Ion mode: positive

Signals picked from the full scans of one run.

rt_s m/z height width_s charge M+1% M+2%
9 130.008 1.4e1 4 - - -
13 143.962 2.3e1 3 - - -
14 128.957 3.4e1 3 - - -
14 158.003 2.4e1 12 - - -
14 118.946 1.4e1 4 - - -
18 128.952 3.6e1 5 - - -
19 143.959 2.4e1 5 - - -
19 186.955 2.4e1 7 - - -
20 143.963 1.9e1 4 - - -
20 118.946 1.5e1 3 - - -
24 182.966 1.5e1 6 - - -
25 117.937 2.0e1 10 - - -
25 143.960 1.9e1 10 - - -
28 158.961 6.6e1 14 - - -
28 158.005 2.0e1 4 - - -
33 145.937 2.0e1 3 - - -
35 117.943 2.3e1 3 - - -
37 158.002 2.6e1 6 - - -
39 117.939 2.3e1 3 - - -
39 128.952 3.4e1 4 - - -
41 146.165 6.4e1 6 - - -
42 614.818 7.8e1 4 - - -
42 129.037 6.4e1 3 - - -
42 496.886 5.3e1 5 - - -
42 123.042 4.8e1 4 - - -
42 928.696 2.6e1 3 - - -
42 770.762 2.6e1 3 - - -
43 525.866 8.0e1 3 - - -
43 411.894 7.8e1 4 - - -
43 755.771 7.3e1 3 - - -
43 481.820 7.3e1 3 - - -
43 611.843 7.2e1 3 - - -
43 450.873 6.9e1 4 - - -
43 786.742 5.9e1 3 - - -
43 451.867 5.8e1 3 - - -
43 445.810 5.2e1 4 - - -
43 704.729 4.9e1 4 - - -
43 899.715 4.5e1 4 - - -
43 454.863 3.9e1 2 - - -
43 713.748 3.6e1 3 - - -
43 788.732 3.5e1 2 - - -
43 682.777 3.4e1 3 - - -
43 885.718 3.2e1 3 - - -
43 468.883 2.7e1 2 - - -
43 985.706 2.5e1 3 - - -
43 654.793 2.2e1 4 - - -
43 537.845 1.8e1 3 - - -
43 557.812 8.1e1 4 - - -
43 296.927 7.5e1 3 - - -
43 452.868 7.2e1 4 - - -
43 556.818 7.0e1 3 - - -
43 528.837 6.5e1 4 - - -
43 582.846 5.9e1 3 - - -
43 483.819 5.9e1 3 - - -
43 110.321 5.8e1 3 - - -
43 583.845 5.4e1 4 - - -
43 301.883 5.4e1 4 - - -
43 100.030 5.4e1 5 - - -
43 367.856 5.0e1 4 - - -
43 185.956 5.0e1 4 - - -
43 731.696 4.5e1 2 - - -
43 117.951 3.8e1 3 - - -
43 115.995 3.7e1 5 - - -
43 116.991 3.4e1 4 - - -
43 105.008 3.4e1 4 - - -
43 243.011 3.4e1 4 - - -
43 728.805 3.0e1 3 - - -
43 844.744 2.7e1 3 - - -
43 932.684 2.6e1 2 - - -
43 536.855 2.3e1 4 - - -
43 447.791 1.5e1 3 - - -
44 300.891 5.9e1 4 - - -
44 569.803 3.6e1 3 - - -
44 901.714 3.1e1 3 - - -
44 152.040 2.9e1 3 - - -
44 133.002 2.6e1 5 - - -
44 149.957 2.2e1 3 - - -
44 1045.634 1.5e1 4 - - -
48 207.888 8.0e1 2 - - -
50 348.759 7.3e1 4 - - -
51 134.050 6.9e1 5 - - -
51 120.068 5.5e1 4 - - -
51 598.090 3.5e1 2 - - -
52 203.049 6.7e1 4 - - -
52 118.088 3.8e1 3 - - -
53 116.045 3.6e1 3 - - -
54 249.027 7.5e1 4 - - -
55 255.101 2.6e1 3 - - -
55 264.014 8.2e1 5 - - -
55 1579.330 4.5e1 2 - - -
55 109.032 3.4e1 3 - - -
56 279.034 7.6e1 4 - - -
56 324.044 6.2e1 3 - - -
56 152.059 5.7e1 4 - - -
56 738.078 5.6e1 4 - - -
56 112.054 4.9e1 2 - - -
56 696.673 4.8e1 2 - - -
56 558.043 3.5e1 3 - - -
56 712.140 3.4e1 3 - - -
56 106.056 3.0e1 3 - - -
56 134.047 6.0e1 12 - - -
56 744.024 5.6e1 4 - - -
56 631.102 5.1e1 3 - - -
56 645.109 4.7e1 4 - - -
57 385.069 5.6e1 3 - - -
57 576.051 4.5e1 4 - - -
57 354.080 4.4e1 4 - - -
57 381.522 3.7e1 3 - - -
57 715.067 3.0e1 3 - - -
57 304.137 2.7e1 10 - - -
57 386.003 3.5e1 3 - - -
58 1239.069 5.1e1 4 - - -
58 314.963 3.6e1 3 - - -
58 518.969 3.9e1 3 - - -
59 244.982 7.3e1 3 - - -
59 660.959 2.7e1 4 - - -
59 227.012 5.0e1 4 - - -
59 143.034 2.5e1 4 - - -
59 416.848 2.2e1 3 - - -
60 994.962 2.2e1 5 - - -
60 463.039 3.0e1 6 - - -
60 174.886 2.8e1 7 - - -
60 896.989 2.7e1 4 - - -
60 210.934 2.2e1 4 - - -
61 807.100 1.6e1 4 - - -
61 434.998 1.5e1 4 - - -
61 837.041 2.2e1 6 - - -
61 1201.134 1.7e1 4 - - -
62 215.008 1.4e1 8 - - -
63 493.975 2.1e1 3 - - -
63 531.032 1.7e1 4 - - -
63 396.015 4.5e1 8 - - -
63 275.985 3.3e1 4 - - -
64 145.053 2.7e1 5 - - -
65 141.963 1.4e1 5 - - -
65 265.010 4.7e1 7 - - -
66 130.052 7.0e1 11 - - -
66 219.020 1.6e1 4 - - -
66 205.947 1.5e1 5 - - -
67 143.035 2.0e1 6 - - -
68 157.011 3.5e1 13 - - -
68 322.946 2.4e1 4 - - -
68 365.081 7.2e1 3 - - -
68 184.073 2.1e1 6 - - -
70 111.008 1.7e1 5 - - -
70 265.004 3.1e1 5 - - -
71 230.985 4.7e1 3 - - -
71 139.034 1.7e1 3 - - -
73 543.089 6.5e1 4 - - -
73 264.011 2.1e1 6 - - -
73 141.962 2.1e1 6 - - -
73 138.059 1.4e1 6 - - -
74 362.983 4.5e1 3 - - -
74 127.040 2.1e1 3 - - -
75 215.011 1.4e1 7 - - -
75 365.088 4.9e1 3 - - -
75 145.051 1.4e1 8 - - -
76 115.043 3.0e1 13 - - -
77 148.058 5.7e1 3 - - -
77 275.983 3.2e1 6 - - -
78 277.093 7.1e1 4 - - -
78 275.977 2.7e1 5 - - -
78 113.966 2.0e1 17 - - -
78 139.002 4.1e1 10 - - -
79 514.095 5.5e1 3 - - -
79 139.040 1.7e1 2 - - -
79 152.057 8.0e1 4 - - -
79 460.165 5.3e1 6 - - -
79 543.094 4.4e1 4 - - -
79 101.027 2.3e1 4 - - -
80 136.064 6.6e1 4 - - -
80 112.053 3.3e1 3 - - -
80 189.033 4.0e1 12 - - -
80 111.014 2.2e1 3 - - -
81 383.067 2.6e1 5 - - -
81 124.040 2.6e1 3 - - -
81 157.015 4.5e1 11 - - -
81 247.036 2.7e1 6 - - -
82 261.053 3.2e1 4 - - -
82 275.987 1.6e1 4 - - -
82 139.002 5.9e1 4 - - -
83 118.091 1.9e1 4 - - -
84 141.961 3.6e1 10 - - -
85 134.045 1.9e1 6 - - -
86 128.954 2.0e1 6 - - -
86 104.057 5.8e1 5 - - -
86 113.971 2.0e1 9 - - -
86 127.044 1.4e1 3 - - -
87 130.970 1.8e1 9 - - -
87 118.086 2.6e1 4 - - -
88 320.126 3.2e1 2 - - -
88 405.965 4.3e1 5 - - -
88 147.075 2.6e1 12 - - -
88 461.934 2.4e1 4 - - -
88 123.059 1.9e1 4 - - -
88 428.019 1.8e1 4 - - -
89 141.020 7.4e1 4 - - -
89 405.956 7.4e1 4 - - -
89 450.952 7.4e1 4 1 44 42
89 462.952 6.3e1 2 - - -
